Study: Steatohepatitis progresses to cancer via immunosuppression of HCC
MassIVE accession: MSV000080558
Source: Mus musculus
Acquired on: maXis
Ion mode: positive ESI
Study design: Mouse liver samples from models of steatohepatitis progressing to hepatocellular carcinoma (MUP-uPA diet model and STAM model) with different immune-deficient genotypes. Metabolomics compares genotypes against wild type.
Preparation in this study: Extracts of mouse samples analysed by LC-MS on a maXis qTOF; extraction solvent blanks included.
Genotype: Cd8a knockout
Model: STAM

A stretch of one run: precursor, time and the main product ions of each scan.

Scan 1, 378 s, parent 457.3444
[85.027, 112], [95.083, 115], [135.119, 85], [175.150, 67], [187.149, 69], [251.169, 66], [261.220, 73], [282.287, 70], [315.253, 186], [353.270, 85], [357.286, 64], [410.261, 64], [412.263, 74], [413.265, 377], [414.270, 507], [415.269, 198], [427.204, 70], [439.331, 801], [440.337, 211], [455.233, 115], [455.268, 84], [457.341, 1000]

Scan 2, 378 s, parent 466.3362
[75.026, 196], [116.073, 217], [171.119, 339], [175.154, 196], [201.161, 235], [244.082, 183], [339.268, 352], [357.277, 230], [373.271, 370], [387.305, 248], [395.294, 322], [400.326, 309], [428.314, 787], [430.314, 491], [446.326, 204], [447.305, 361], [448.322, 1000], [449.337, 274], [450.325, 209], [463.311, 235], [464.274, 483], [464.330, 483]

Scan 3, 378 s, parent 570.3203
[162.113, 1000], [213.167, 51], [265.181, 47], [275.206, 56], [283.197, 45], [367.198, 73], [370.721, 45], [381.303, 61], [409.221, 69], [421.304, 45], [444.224, 54], [453.285, 44], [511.247, 82], [522.310, 45], [537.791, 47], [549.399, 58], [550.338, 51], [550.365, 56], [567.355, 87], [567.391, 52], [568.299, 92], [570.324, 511]

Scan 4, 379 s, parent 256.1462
[95.089, 438], [107.086, 264], [143.055, 314], [147.111, 388], [157.102, 372], [168.100, 355], [169.073, 289], [179.075, 264], [190.088, 264], [214.137, 289], [215.122, 322], [215.186, 273], [224.124, 554], [225.133, 760], [229.040, 306], [232.124, 347], [233.133, 1000], [234.143, 421], [239.145, 322], [242.133, 306], [245.141, 950], [248.152, 264]

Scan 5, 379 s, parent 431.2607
[81.070, 209], [109.102, 353], [133.064, 194], [135.120, 194], [215.184, 191], [235.211, 313], [279.229, 227], [357.283, 248], [392.241, 230], [401.754, 252], [402.265, 295], [403.267, 241], [410.261, 680], [410.757, 205], [410.783, 219], [411.268, 834], [413.311, 212], [414.226, 302], [420.783, 223], [422.259, 219], [429.240, 687], [431.256, 1000]

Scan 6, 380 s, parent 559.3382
[85.028, 70], [120.079, 65], [135.118, 86], [149.097, 59], [162.111, 102], [182.080, 174], [235.206, 60], [255.157, 61], [288.163, 64], [321.268, 67], [337.237, 193], [391.282, 59], [413.269, 67], [431.233, 125], [520.340, 186], [521.346, 192], [538.352, 114], [539.346, 67], [556.359, 145], [557.314, 74], [557.361, 87], [559.338, 1000]

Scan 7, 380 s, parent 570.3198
[162.113, 1000], [163.117, 69], [409.222, 31], [511.248, 99], [570.322, 436]

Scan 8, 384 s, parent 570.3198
[162.113, 1000], [163.116, 89], [511.250, 102], [570.318, 400]

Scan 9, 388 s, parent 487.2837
[162.113, 1000], [163.115, 99], [326.177, 54], [428.212, 181], [429.214, 33], [487.282, 629]

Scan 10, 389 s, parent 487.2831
[85.028, 31], [103.040, 32], [162.113, 1000], [279.230, 34], [326.178, 52], [344.197, 39], [407.325, 47], [409.354, 31], [428.213, 98], [429.212, 41], [455.320, 33], [468.346, 34], [485.210, 40], [485.357, 71], [487.285, 403]

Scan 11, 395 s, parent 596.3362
[162.114, 1000], [163.115, 40], [357.281, 43], [435.231, 39], [537.267, 128], [593.368, 36], [594.370, 49], [596.339, 386]

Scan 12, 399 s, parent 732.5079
[180.105, 36], [255.107, 39], [282.280, 90], [283.285, 37], [300.285, 51], [315.290, 32], [318.300, 1000], [319.300, 168], [320.306, 40], [335.220, 69], [337.236, 120], [341.292, 31], [357.275, 78], [732.512, 41]

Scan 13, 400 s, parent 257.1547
[81.069, 103], [83.085, 106], [107.086, 62], [109.100, 130], [121.105, 75], [170.080, 124], [177.090, 60], [178.090, 77], [184.094, 100], [204.110, 58], [216.130, 94], [225.134, 1000], [226.138, 101], [229.057, 60], [231.102, 69], [234.139, 808], [235.139, 87], [237.144, 364], [243.144, 318], [244.148, 94], [246.149, 485], [255.152, 114]

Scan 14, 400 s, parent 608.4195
[161.135, 44], [175.151, 43], [203.112, 38], [207.140, 44], [261.186, 38], [339.266, 34], [357.279, 1000], [358.283, 318], [359.290, 40], [395.226, 72], [396.226, 57], [412.276, 44], [413.235, 181], [431.246, 337], [432.244, 37], [449.258, 464], [450.264, 174], [467.266, 143], [468.273, 97], [599.417, 131], [599.911, 78], [608.420, 782]

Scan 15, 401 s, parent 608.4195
[135.118, 41], [147.118, 39], [215.182, 54], [247.167, 71], [261.184, 43], [357.279, 970], [358.279, 248], [395.223, 101], [412.278, 37], [413.237, 281], [414.243, 55], [421.277, 36], [431.247, 420], [432.249, 84], [449.256, 501], [450.258, 135], [467.265, 164], [468.268, 47], [590.407, 48], [599.409, 88], [599.916, 89], [608.420, 1000]

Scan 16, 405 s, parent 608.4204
[161.131, 35], [215.178, 59], [247.173, 35], [357.278, 655], [358.283, 151], [395.227, 79], [396.228, 34], [412.276, 23], [412.775, 24], [413.238, 133], [414.240, 25], [431.246, 290], [432.246, 71], [435.248, 28], [447.235, 33], [449.257, 364], [450.261, 53], [467.267, 150], [468.271, 46], [599.420, 88], [599.926, 44], [608.421, 1000]

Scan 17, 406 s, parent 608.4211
[135.116, 87], [175.150, 35], [247.173, 45], [261.186, 44], [357.279, 843], [358.281, 188], [395.226, 120], [412.777, 37], [413.236, 149], [414.247, 42], [429.228, 37], [431.246, 337], [432.252, 61], [449.257, 464], [450.261, 104], [451.270, 36], [467.269, 141], [468.277, 36], [599.415, 103], [599.912, 60], [600.423, 40], [608.420, 1000]

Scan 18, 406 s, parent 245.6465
[85.026, 64], [96.089, 64], [109.100, 69], [136.119, 71], [139.052, 71], [142.080, 56], [146.058, 58], [171.077, 60], [179.066, 90], [186.096, 64], [196.844, 81], [198.118, 101], [202.164, 75], [209.053, 64], [213.121, 58], [216.127, 107], [221.864, 107], [225.136, 332], [233.138, 58], [234.139, 1000], [239.088, 56], [241.207, 71]

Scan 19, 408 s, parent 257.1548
[81.068, 68], [83.086, 64], [107.083, 70], [161.073, 97], [170.083, 167], [171.084, 113], [177.087, 171], [178.095, 132], [184.094, 115], [185.101, 77], [190.098, 71], [191.101, 91], [199.100, 68], [225.133, 1000], [231.086, 85], [234.140, 855], [235.141, 92], [237.140, 89], [243.146, 124], [246.151, 366], [253.111, 95], [255.153, 161]

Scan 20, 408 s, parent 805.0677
[357.280, 201], [358.284, 50], [413.266, 78], [415.282, 1000], [416.287, 225], [431.247, 65], [433.293, 166], [434.298, 34], [449.258, 97], [467.266, 31], [608.420, 233], [608.921, 186], [609.422, 89]

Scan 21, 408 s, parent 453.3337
[135.119, 78], [147.116, 66], [149.131, 44], [161.133, 46], [247.169, 68], [261.186, 79], [321.256, 79], [356.267, 44], [357.278, 1000], [358.286, 271], [375.290, 118], [393.299, 57], [412.270, 63], [412.773, 61], [415.281, 440], [421.283, 89], [431.249, 90], [433.292, 95], [434.292, 52], [449.261, 119], [451.249, 50], [451.331, 48]

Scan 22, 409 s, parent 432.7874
[121.100, 55], [161.133, 51], [195.138, 44], [207.137, 43], [247.174, 66], [357.279, 1000], [358.280, 192], [359.294, 38], [394.264, 54], [395.226, 156], [396.227, 44], [403.269, 266], [403.775, 149], [404.275, 61], [412.220, 37], [412.274, 693], [412.773, 237], [413.234, 487], [414.240, 102], [421.278, 486], [421.782, 218], [431.247, 512]

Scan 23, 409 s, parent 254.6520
[81.069, 141], [93.071, 150], [95.083, 135], [135.117, 135], [137.064, 109], [148.126, 109], [167.036, 130], [169.090, 107], [170.079, 346], [178.096, 190], [179.087, 127], [184.097, 150], [198.114, 101], [204.113, 127], [211.104, 141], [216.132, 104], [217.077, 115], [221.066, 104], [225.133, 1000], [234.139, 539], [242.120, 104], [243.083, 104]

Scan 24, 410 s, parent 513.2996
[118.087, 126], [124.040, 53], [162.114, 1000], [163.116, 30], [454.227, 49], [513.297, 371]

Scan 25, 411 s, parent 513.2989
[118.087, 148], [162.113, 1000], [163.117, 59], [357.280, 30], [358.282, 32], [454.227, 141], [513.300, 506]

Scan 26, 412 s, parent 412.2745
[95.085, 45], [119.084, 82], [123.119, 55], [133.107, 62], [147.119, 70], [149.098, 51], [161.131, 47], [163.148, 48], [175.149, 72], [248.173, 44], [339.270, 58], [357.221, 50], [357.280, 1000], [358.283, 139], [359.289, 58], [375.282, 77], [394.277, 75], [395.294, 54], [397.303, 77], [403.770, 44], [410.327, 157], [412.276, 78]

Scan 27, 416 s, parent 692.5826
[252.269, 54], [264.271, 65], [282.280, 1000], [283.283, 206], [300.291, 888], [301.294, 181]

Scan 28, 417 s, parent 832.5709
[299.259, 434], [300.265, 55], [357.278, 41], [379.225, 43], [422.272, 49], [436.269, 34], [437.193, 168], [438.194, 56], [440.277, 1000], [441.279, 295], [442.292, 41]

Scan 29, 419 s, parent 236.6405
[83.085, 142], [94.076, 92], [109.103, 138], [140.068, 130], [147.115, 88], [163.152, 205], [165.056, 88], [178.091, 130], [184.096, 117], [194.909, 205], [195.107, 88], [195.949, 92], [209.084, 75], [211.080, 134], [212.127, 109], [217.077, 88], [217.130, 117], [224.123, 172], [225.130, 339], [231.092, 138], [234.141, 1000], [235.130, 92]

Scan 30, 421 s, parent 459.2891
[126.023, 130], [130.049, 130], [149.100, 189], [162.024, 196], [167.848, 92], [227.127, 112], [282.282, 112], [302.236, 97], [354.249, 94], [415.284, 273], [416.279, 135], [417.336, 122], [418.233, 115], [419.229, 140], [442.270, 135], [443.317, 105], [444.269, 117], [453.209, 143], [454.796, 107], [457.252, 181], [457.330, 153], [459.285, 1000]

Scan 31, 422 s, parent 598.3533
[162.113, 1000], [163.115, 69], [437.253, 33], [539.277, 89], [540.281, 41], [598.352, 464]

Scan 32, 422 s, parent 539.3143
[129.103, 48], [147.115, 70], [153.129, 61], [156.098, 41], [162.113, 1000], [163.120, 82], [166.086, 45], [223.154, 59], [301.177, 55], [342.254, 41], [343.300, 44], [346.841, 50], [388.378, 42], [480.238, 117], [518.372, 52], [519.336, 47], [521.365, 59], [536.370, 121], [536.425, 59], [537.337, 82], [537.383, 85], [539.320, 524]

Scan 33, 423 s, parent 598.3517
[162.113, 1000], [163.116, 74], [539.279, 107], [598.352, 701]

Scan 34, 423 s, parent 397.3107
[85.031, 153], [97.063, 111], [97.088, 107], [131.088, 117], [147.115, 375], [149.136, 173], [156.077, 140], [159.120, 169], [185.141, 153], [211.143, 111], [248.194, 107], [259.080, 124], [293.146, 130], [311.068, 137], [341.205, 147], [357.278, 147], [374.124, 107], [375.139, 124], [395.231, 160], [395.260, 218], [395.294, 257], [397.313, 1000]

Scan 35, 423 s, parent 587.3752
[85.028, 119], [135.120, 97], [179.146, 71], [189.126, 91], [256.007, 79], [259.136, 89], [263.238, 121], [279.232, 81], [283.282, 75], [286.072, 121], [342.171, 79], [357.278, 73], [365.273, 141], [395.228, 85], [486.281, 79], [567.342, 71], [573.260, 69], [584.300, 71], [585.259, 89], [585.305, 97], [585.363, 129], [587.372, 1000]

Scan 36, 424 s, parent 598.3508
[162.113, 1000], [163.118, 104], [539.277, 88], [598.353, 488]

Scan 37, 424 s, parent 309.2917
[78.039, 114], [84.078, 110], [95.034, 138], [95.087, 126], [109.075, 293], [111.082, 118], [123.118, 122], [135.115, 130], [193.175, 126], [197.063, 150], [236.159, 118], [254.129, 199], [261.181, 179], [268.271, 110], [278.164, 110], [279.146, 130], [281.218, 118], [291.277, 1000], [292.280, 195], [307.253, 236], [307.728, 150], [309.292, 841]

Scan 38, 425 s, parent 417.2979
[119.084, 1000], [135.081, 207], [145.063, 406], [159.121, 192], [173.134, 177], [237.219, 248], [255.214, 220], [266.250, 155], [312.258, 452], [337.251, 136], [381.281, 161], [383.294, 238], [384.295, 204], [397.292, 161], [398.318, 149], [399.290, 211], [399.327, 251], [401.305, 155], [415.212, 211], [415.281, 180], [415.319, 183], [417.298, 594]

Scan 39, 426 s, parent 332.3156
[95.096, 69], [121.102, 86], [130.086, 73], [149.135, 86], [151.145, 69], [219.140, 71], [219.213, 86], [239.239, 69], [266.296, 76], [270.276, 94], [280.006, 73], [282.282, 90], [283.282, 92], [297.136, 76], [300.286, 86], [314.309, 98], [315.236, 593], [316.229, 180], [317.219, 71], [330.299, 1000], [330.652, 71], [332.319, 591]

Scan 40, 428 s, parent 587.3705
[109.052, 75], [119.085, 88], [125.064, 81], [125.097, 106], [141.016, 75], [153.053, 93], [162.116, 75], [174.057, 75], [236.031, 81], [244.171, 86], [258.141, 77], [261.067, 79], [355.252, 97], [366.271, 100], [413.293, 81], [427.754, 79], [458.314, 104], [570.253, 79], [577.408, 95], [584.389, 129], [584.440, 81], [587.371, 1000]

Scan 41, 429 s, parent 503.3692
[189.126, 57], [215.181, 71], [264.273, 170], [265.275, 90], [321.261, 74], [361.274, 256], [362.283, 109], [370.191, 67], [469.276, 83], [470.362, 419], [471.366, 109], [485.361, 168], [486.294, 59], [487.282, 99], [487.352, 56], [487.771, 56], [488.377, 182], [489.377, 62], [500.328, 95], [501.337, 188], [501.818, 68], [503.369, 1000]

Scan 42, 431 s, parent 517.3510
[101.059, 46], [125.103, 72], [162.116, 110], [184.075, 300], [188.077, 72], [190.075, 46], [254.161, 58], [265.149, 43], [267.087, 47], [277.225, 57], [290.285, 43], [292.240, 46], [317.214, 58], [355.263, 66], [398.243, 53], [437.346, 46], [439.311, 53], [483.318, 47], [496.368, 47], [514.326, 46], [515.332, 255], [517.350, 1000]

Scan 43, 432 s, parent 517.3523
[162.109, 48], [173.076, 44], [184.008, 68], [184.075, 233], [192.110, 34], [195.136, 31], [219.177, 38], [222.133, 37], [247.095, 35], [369.165, 31], [463.244, 37], [491.755, 42], [500.308, 87], [501.287, 49], [508.324, 60], [514.302, 70], [514.350, 41], [515.288, 165], [515.328, 235], [515.368, 144], [515.462, 44], [517.348, 1000]

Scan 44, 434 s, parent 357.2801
[81.072, 173], [83.087, 88], [109.103, 149], [119.085, 106], [120.080, 79], [121.105, 134], [132.090, 79], [157.106, 79], [162.135, 88], [163.109, 100], [166.112, 100], [185.094, 88], [201.157, 128], [211.079, 79], [215.176, 204], [221.156, 115], [251.138, 88], [257.227, 119], [263.201, 131], [275.196, 112], [355.277, 91], [357.282, 1000]

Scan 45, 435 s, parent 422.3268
[85.026, 238], [92.051, 72], [110.069, 103], [121.101, 171], [129.093, 94], [135.118, 108], [151.149, 79], [152.086, 79], [156.074, 91], [217.192, 161], [227.119, 111], [252.277, 192], [261.218, 79], [290.257, 75], [297.238, 82], [355.124, 77], [371.174, 111], [403.272, 79], [405.235, 77], [419.800, 84], [420.248, 89], [422.331, 1000]

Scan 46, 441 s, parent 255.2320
[81.070, 481], [85.031, 577], [87.043, 481], [93.056, 538], [102.090, 404], [107.084, 943], [111.081, 577], [121.105, 423], [135.076, 423], [143.101, 500], [167.144, 500], [171.124, 519], [175.150, 577], [185.155, 712], [219.209, 519], [225.138, 731], [231.104, 577], [231.143, 538], [237.221, 1000], [237.242, 692], [244.121, 500], [248.154, 538]

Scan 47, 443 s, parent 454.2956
[76.021, 79], [95.085, 95], [117.067, 70], [121.101, 108], [149.136, 138], [165.172, 60], [179.050, 186], [180.051, 62], [193.127, 116], [203.176, 89], [243.220, 81], [306.288, 60], [313.273, 1000], [314.281, 119], [417.290, 67], [418.304, 65], [445.270, 67], [451.251, 70], [451.305, 86], [451.823, 62], [452.272, 146], [454.293, 318]

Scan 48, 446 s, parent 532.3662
[137.135, 16], [186.099, 18], [201.069, 115], [202.064, 21], [209.105, 25], [243.091, 51], [248.073, 28], [260.119, 45], [277.099, 17], [286.202, 15], [393.274, 18], [407.291, 17], [437.213, 16], [459.366, 16], [479.323, 16], [504.246, 17], [529.313, 21], [529.374, 19], [529.417, 16], [530.315, 19], [530.395, 19], [532.366, 1000]

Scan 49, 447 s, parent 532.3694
[131.090, 28], [200.183, 31], [201.073, 66], [213.127, 39], [216.104, 26], [219.178, 37], [236.169, 27], [243.097, 44], [248.019, 30], [259.110, 39], [260.118, 39], [303.196, 26], [318.303, 31], [377.998, 27], [433.269, 27], [513.355, 32], [529.309, 110], [529.376, 49], [530.320, 82], [530.356, 44], [530.409, 31], [532.368, 1000]

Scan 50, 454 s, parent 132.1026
[86.098, 1000], [115.962, 139], [121.967, 100], [132.099, 522]

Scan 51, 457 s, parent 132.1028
[86.097, 230], [113.963, 48], [132.102, 1000]

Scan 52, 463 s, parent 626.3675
[122.060, 401], [152.076, 110], [162.111, 354], [188.096, 369], [215.182, 97], [220.035, 228], [276.061, 178], [292.293, 134], [399.342, 97], [438.298, 99], [454.258, 131], [542.323, 767], [568.371, 99], [572.343, 223], [590.356, 523], [606.415, 105], [608.365, 427], [611.376, 102], [624.309, 147], [624.347, 107], [624.422, 212], [626.373, 1000]

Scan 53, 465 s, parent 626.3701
[81.077, 52], [122.059, 157], [162.113, 1000], [188.092, 97], [220.036, 128], [243.027, 55], [286.070, 160], [292.302, 146], [294.241, 55], [423.270, 50], [465.276, 50], [534.309, 48], [542.322, 122], [543.334, 58], [556.314, 49], [567.308, 97], [568.319, 62], [590.340, 58], [608.354, 104], [623.297, 61], [623.398, 87], [626.370, 930]

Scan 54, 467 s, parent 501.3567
[84.079, 86], [86.097, 49], [95.088, 61], [135.112, 96], [147.114, 47], [167.115, 49], [205.089, 49], [302.170, 46], [342.120, 54], [410.325, 46], [413.236, 46], [438.305, 46], [443.247, 80], [465.363, 66], [483.289, 59], [483.759, 46], [486.315, 50], [498.334, 50], [499.247, 49], [499.301, 105], [499.343, 108], [501.356, 1000]

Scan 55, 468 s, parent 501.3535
[120.083, 45], [130.094, 31], [154.012, 27], [202.015, 33], [207.097, 39], [245.225, 26], [250.261, 33], [339.296, 27], [342.292, 29], [372.102, 28], [400.219, 31], [413.250, 31], [428.334, 26], [433.245, 32], [445.267, 30], [454.309, 28], [481.261, 33], [485.321, 30], [499.303, 80], [499.343, 59], [499.387, 72], [501.353, 1000]

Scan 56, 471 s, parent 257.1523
[81.070, 27], [84.080, 23], [93.067, 41], [99.078, 37], [109.104, 26], [135.116, 35], [161.133, 39], [185.047, 22], [189.128, 36], [193.125, 38], [206.965, 35], [211.171, 33], [219.061, 22], [219.201, 22], [232.142, 31], [233.027, 47], [245.148, 37], [249.134, 26], [254.131, 41], [254.155, 42], [254.958, 21], [257.154, 1000]

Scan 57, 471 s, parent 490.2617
[76.023, 97], [122.028, 460], [128.062, 135], [131.087, 137], [133.102, 93], [145.100, 178], [159.118, 139], [161.131, 112], [164.037, 1000], [167.085, 95], [186.141, 108], [221.092, 130], [256.263, 145], [257.150, 135], [267.209, 141], [297.175, 141], [318.172, 97], [447.250, 188], [469.349, 106], [487.367, 166], [488.310, 168], [488.354, 116]

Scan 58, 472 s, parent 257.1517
[83.084, 28], [118.920, 30], [161.127, 32], [163.137, 28], [164.056, 27], [171.086, 32], [233.051, 39], [233.122, 30], [245.142, 30], [248.148, 40], [254.724, 36], [257.151, 1000]

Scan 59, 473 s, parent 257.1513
[97.101, 74], [126.970, 113], [155.099, 82], [158.075, 137], [198.123, 98], [216.126, 117], [235.136, 47], [245.152, 94], [245.837, 55], [257.150, 1000]

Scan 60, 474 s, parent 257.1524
[85.100, 76], [91.040, 83], [95.087, 65], [126.022, 78], [132.101, 50], [136.123, 103], [138.028, 30], [153.091, 78], [183.031, 83], [200.115, 38], [207.134, 55], [219.219, 63], [221.222, 91], [224.123, 65], [229.137, 50], [234.201, 58], [237.026, 63], [243.089, 68], [245.150, 151], [257.151, 1000]

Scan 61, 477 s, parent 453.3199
[107.087, 35], [115.036, 76], [125.138, 33], [133.104, 32], [140.111, 33], [148.011, 35], [177.138, 35], [179.105, 32], [193.193, 44], [217.194, 32], [227.036, 35], [257.187, 39], [304.872, 38], [359.309, 45], [392.286, 39], [416.241, 45], [438.332, 32], [450.351, 83], [451.269, 32], [451.311, 118], [451.392, 47], [453.319, 1000]

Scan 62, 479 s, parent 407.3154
[81.075, 199], [125.134, 255], [130.061, 162], [133.052, 176], [137.049, 157], [137.134, 185], [143.087, 190], [147.079, 176], [149.085, 144], [163.080, 153], [178.171, 148], [181.086, 204], [184.078, 167], [237.153, 190], [256.206, 162], [263.162, 273], [277.203, 157], [291.185, 208], [323.163, 213], [372.271, 181], [405.270, 199], [405.321, 1000]

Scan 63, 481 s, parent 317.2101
[75.043, 42], [81.072, 46], [93.068, 53], [95.087, 48], [123.115, 46], [125.035, 53], [137.101, 51], [137.132, 46], [144.010, 62], [159.081, 62], [175.074, 42], [184.074, 77], [207.079, 88], [213.990, 59], [260.147, 48], [274.173, 53], [283.160, 83], [296.181, 59], [300.287, 57], [302.179, 46], [304.123, 57], [317.208, 1000]
